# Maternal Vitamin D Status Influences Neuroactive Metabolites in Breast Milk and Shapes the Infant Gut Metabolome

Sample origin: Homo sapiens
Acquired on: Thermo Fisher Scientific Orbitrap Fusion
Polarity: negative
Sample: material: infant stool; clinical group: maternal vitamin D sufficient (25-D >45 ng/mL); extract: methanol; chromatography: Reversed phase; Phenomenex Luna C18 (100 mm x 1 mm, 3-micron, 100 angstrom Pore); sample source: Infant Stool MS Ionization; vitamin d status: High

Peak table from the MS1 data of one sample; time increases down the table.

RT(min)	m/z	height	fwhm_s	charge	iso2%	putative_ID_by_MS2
0.05	482.7890	3.8e5	4	1	-
0.05	554.7185	1.3e5	3	1	-
0.14	146.9386	4.4e5	4	-	-
0.22	146.9386	4.4e5	10	-	-
0.40	158.0823	1.7e5	8	-	-
0.45	146.9386	3.3e5	8	-	-
0.52	146.9386	3.1e5	33	-	-
0.57	116.9285	2.6e5	3	-	-
0.58	158.0823	1.6e5	4	-	-
0.67	158.0823	1.6e5	10	-	-
0.80	116.9285	3.9e5	15	-	-
0.84	158.0823	1.7e5	6	-	-
0.89	207.9311	1.4e5	3	-	-
0.93	207.9311	1.4e5	4	-	-
0.94	158.0823	1.6e5	12	-	-
0.96	145.9308	1.4e5	12	-	-
1.09	116.9285	5.4e5	9	-	-
1.09	207.9311	1.6e5	9	-	-
1.09	145.9308	1.5e5	6	-	-
1.14	158.0823	1.6e5	3	-	-
1.17	145.9308	1.5e5	3	-	-
1.24	235.9261	1.1e6	60	1	-
1.24	116.9285	5.8e5	4	-	-
1.24	158.0823	1.6e5	10	-	-
1.25	145.9308	1.7e5	8	-	-
1.27	146.9386	1.4e5	8	-	-
1.31	116.9285	5.8e5	6	-	-
1.32	158.0823	1.6e5	2	-	-
1.34	207.9311	1.7e5	23	1	-
1.40	158.0823	1.5e5	4	-	-
1.43	145.9308	1.6e5	15	-	-
1.44	352.8532	2.6e5	47	1	-
1.45	116.9285	6.4e5	8	-	-
1.46	158.0823	1.6e5	4	-	-
1.47	116.9285	5.7e5	3	-	-
1.47	190.9285	2.0e5	9	-	-
1.53	158.0823	1.5e5	30	-	-
1.58	304.9087	1.6e5	11	1	23
1.60	275.9060	2.3e5	12	-	-
1.60	160.9761	2.0e5	3	-	-
1.63	402.9165	1.7e5	7	1	26
1.64	386.9390	3.0e5	7	1	39
1.65	272.9590	1.4e6	8	1	29
1.65	174.9561	4.6e5	15	1	2
1.65	288.9365	3.8e5	9	1	14
1.65	130.9836	2.6e5	12	1	14
1.65	159.9794	2.0e5	12	1	4
1.66	158.9786	1.6e6	14	1	16
1.69	116.9284	3.8e5	3	-	-
1.69	340.9459	1.6e5	6	1	28
1.72	408.9335	1.5e5	6	1	30
1.75	226.9660	5.8e5	12	1	14
1.76	294.9532	3.8e5	11	1	13
1.80	112.9855	9.4e5	2	-	-
1.80	362.9407	3.8e5	10	-	-
1.80	378.9147	1.4e5	10	1	23
1.82	168.9894	4.5e5	4	-	-
1.86	384.9350	1.8e5	10	1	-
1.86	400.9090	1.4e5	9	1	-
1.86	112.9855	1.0e6	7	1	1
1.86	248.9605	6.1e5	11	1	-
1.86	316.9476	4.2e5	10	1	2
1.86	332.9216	1.9e5	10	1	6
1.86	222.0496	1.5e5	13	-	-
1.86	264.9345	1.5e5	11	1	-
1.87	154.0622	2.7e5	13	-	-	histidine, C6H9N3O2 [M-H]-
1.87	180.9730	1.9e5	11	1	-
1.89	200.9654	1.7e5	18	-	-
1.91	112.9856	7.8e5	4	-	-	C2F3O2-
1.95	116.9285	4.4e5	6	-	-
1.98	168.9894	5.7e5	26	-	-
1.99	227.0649	1.3e5	7	1	-
2.02	159.0775	3.6e5	8	1	-
2.04	116.9285	5.0e5	10	-	-
2.05	124.0073	5.9e5	3	-	-
2.08	145.0619	1.9e5	8	1	-
2.11	146.0458	2.5e6	4	-	-	C5H8NO4-
2.12	124.0073	1.3e6	4	-	-	C2H7NO3S [M-H]-
2.13	118.0509	2.1e5	13	1	-
2.14	116.9285	5.2e5	9	-	-
2.14	174.0884	1.5e5	14	-	-
2.15	124.0073	1.4e6	5	-	-	C2H7NO3S [M-H]-
2.15	147.0491	1.7e5	6	1	-
2.17	146.0458	3.1e6	6	1	1	C5H8NO4-
2.17	124.0073	1.5e6	2	1	-	C2H7NO3S [M-H]-
2.17	132.0302	3.5e5	11	1	-	C4H7NO4 [M-H]-
2.17	162.0772	1.3e5	14	1	-	C6H12NO4-
2.18	298.1142	1.9e5	11	1	-
2.20	128.0352	3.1e5	11	1	-
2.20	209.0667	1.5e6	18	1	2
2.20	179.0561	1.2e6	19	-	-
2.20	225.0616	1.1e6	17	-	-
2.23	161.0456	1.4e5	19	-	-
2.26	207.0510	1.3e5	17	-	-
2.27	124.0073	9.3e5	6	-	-
2.27	119.0349	1.8e5	5	-	-
2.28	168.9894	5.2e5	5	-	-
2.32	116.9285	5.5e5	5	-	-
2.32	367.1354	3.0e5	11	1	-
2.32	345.0969	2.4e5	11	1	-
2.37	310.0779	2.5e5	10	1	-
2.39	266.0882	1.9e6	16	1	1
2.39	256.0594	1.4e5	15	1	-
2.39	220.0826	6.6e5	17	1	1
2.39	119.0349	3.7e5	12	1	11
2.44	168.9894	5.8e5	5	-	-
2.47	149.0455	1.6e5	5	1	-
2.48	116.9285	6.1e5	4	-	-
2.48	296.0985	1.7e5	7	1	-
2.49	168.9894	6.0e5	10	-	-
2.53	158.0823	1.5e5	63	-	-
2.53	116.9285	8.5e5	4	-	-
2.58	116.9284	9.5e5	2	-	-
2.61	116.9285	9.6e5	2	-	-
2.65	117.9286	1.3e5	23	-	-
2.66	116.9285	1.1e6	6	-	-
2.71	168.9894	5.6e5	25	-	-
2.71	235.9261	5.3e5	38	-	-
2.75	116.9285	1.0e6	7	-	-
2.88	164.0645	2.7e5	7	-	-
2.91	261.9782	2.4e5	22	1	2
2.92	116.9285	7.5e5	7	-	-
2.95	164.0645	3.2e5	5	-	-
2.96	308.0986	3.4e5	11	1	2
3.06	290.0881	3.2e5	11	1	2
3.07	164.0645	2.8e5	5	-	-
3.08	133.0142	2.1e5	9	-	-	C4H5O5-
3.11	158.0823	1.4e5	5	-	-
3.13	168.9894	5.6e5	7	-	-
3.14	133.0142	2.1e5	7	1	-	C4H5O5-
3.17	164.0645	2.6e5	5	-	-
3.18	197.8080	5.4e5	6	1	51
3.18	116.9285	5.3e5	2	-	-
3.18	195.8110	4.1e5	6	1	-
3.22	258.0290	1.7e5	10	-	-
3.22	158.0823	1.4e5	11	-	-
3.26	133.0142	2.0e5	2	-	-
3.29	164.0645	2.7e5	5	-	-
3.29	133.0142	1.9e5	5	-	-
3.32	116.9285	5.5e5	10	-	-
3.33	158.0823	1.4e5	8	-	-
3.36	164.0646	2.9e5	5	-	-
3.41	133.0142	1.4e5	3	-	-
3.44	262.9863	1.8e5	29	-	-
3.45	116.9285	4.9e5	3	-	-
3.45	164.0645	3.6e5	7	-	-
3.45	261.9782	1.9e5	29	1	-
3.50	116.9285	5.1e5	3	-	-
3.53	111.0199	1.4e5	2	-	-
3.55	116.9285	4.9e5	3	-	-
3.55	158.0823	1.5e5	8	-	-
3.58	111.0199	1.8e5	5	1	-
3.59	251.0773	1.3e5	9	1	-
3.60	116.9285	5.4e5	6	-	-
3.61	145.0506	1.5e5	4	1	-
3.62	163.0612	6.3e6	52	1	1	C6H11O5-
3.62	164.0644	4.4e5	9	1	1
3.62	327.1294	2.4e5	21	1	2
3.62	380.0408	1.5e5	19	1	-
3.65	116.9285	5.6e5	2	-	-
3.66	158.0823	1.5e5	3	-	-
3.67	116.9285	5.8e5	2	-	-
3.73	147.0299	9.5e5	2	-	-
3.73	116.9284	5.8e5	5	-	-
3.73	167.0210	5.7e5	11	1	1	Uric acid, C5H4N4O3 [M-H]-
3.74	129.0193	2.7e5	5	-	-
3.76	147.0298	1.7e6	4	-	-	C5H7O5-
3.78	116.9285	5.8e5	3	-	-
3.79	129.0193	3.7e5	6	-	-
3.81	135.0312	4.0e5	3	-	-	C5H3N4O-
3.82	174.0408	1.3e5	2	1	-
3.84	129.0193	3.9e5	5	-	-
3.85	147.0299	1.9e6	6	1	1	C5H7O5-
3.86	174.0408	1.3e5	7	-	-
3.87	116.9284	5.8e5	2	-	-
3.87	158.0823	1.4e5	9	-	-
3.90	129.0193	3.3e5	6	-	-
3.92	135.0312	6.5e5	4	1	1	C5H3N4O-
3.92	116.9285	5.8e5	5	-	-
3.94	147.0299	1.2e6	3	-	-
3.95	135.0312	6.0e5	3	-	-
4.00	116.9285	6.1e5	5	-	-
4.02	135.0312	4.2e5	5	-	-
4.02	129.0193	1.6e5	2	-	-
4.03	290.0881	1.3e6	15	1	-
4.03	158.0823	1.4e5	3	-	-
4.07	180.0666	4.5e5	21	1	-
4.13	116.9285	6.4e5	2	-	-
4.15	158.0823	1.4e5	7	-	-
4.18	116.9284	6.9e5	4	-	-
4.21	158.0823	1.4e5	2	-	-
4.24	128.0353	2.9e5	3	-	-
4.25	116.9285	5.9e5	3	-	-
4.27	116.9284	6.4e5	3	-	-
4.27	158.0823	1.5e5	5	-	-
4.30	128.0353	5.2e5	2	-	-
4.32	163.0612	1.5e5	3	-	-
4.33	128.0352	6.7e5	4	-	-
4.33	116.9285	6.4e5	6	-	-
4.37	151.0261	5.1e5	3	-	-
